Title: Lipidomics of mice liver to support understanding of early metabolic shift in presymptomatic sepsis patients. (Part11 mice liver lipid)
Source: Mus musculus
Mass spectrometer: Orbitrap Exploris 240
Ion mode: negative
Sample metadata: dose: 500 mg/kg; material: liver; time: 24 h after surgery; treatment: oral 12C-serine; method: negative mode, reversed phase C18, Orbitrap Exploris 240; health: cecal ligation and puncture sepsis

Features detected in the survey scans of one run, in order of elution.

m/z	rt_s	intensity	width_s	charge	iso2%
542.179	129	1.3e5	4	-	-
501.154	129	1.2e5	5	-	-
343.994	129	1.2e5	7	-	-
735.521	129	1.1e5	3	-	-
446.845	129	1.0e5	7	-	-
755.506	129	1.0e5	6	1	-
322.887	129	1.0e5	6	-	-
489.154	129	9.7e4	4	-	-
371.065	129	9.6e4	5	-	-
305.216	129	9.5e4	4	-	-
308.907	129	9.3e4	44	-	-
293.179	129	8.2e4	4	-	-
807.394	129	8.2e4	3	-	-
490.156	129	8.0e4	4	-	-
328.880	129	7.9e4	10	-	-
309.174	129	7.6e4	5	-	-
505.154	129	7.6e4	5	-	-
507.149	129	7.5e4	3	-	-
576.802	129	7.4e4	9	-	-
500.155	129	7.4e4	5	-	-
201.071	129	7.4e4	7	-	-
340.203	129	7.1e4	4	-	-
504.153	129	7.1e4	4	-	-
554.869	129	7.0e4	18	-	-
365.246	129	6.9e4	3	-	-
319.889	129	6.5e4	11	-	-
502.156	129	6.5e4	5	-	-
785.426	129	6.4e4	3	-	-
290.934	129	6.0e4	9	-	-
450.845	129	5.9e4	9	-	-
339.200	130	1.8e5	6	-	-
429.266	130	1.8e5	5	1	-
638.834	130	1.6e5	11	-	-
310.870	130	1.5e5	8	-	-
491.155	130	1.5e5	4	-	-
752.510	130	1.5e5	3	1	-
320.886	130	1.4e5	7	-	-
316.887	130	1.1e5	5	-	-
643.183	130	1.0e5	5	-	-
644.790	130	9.8e4	7	-	-
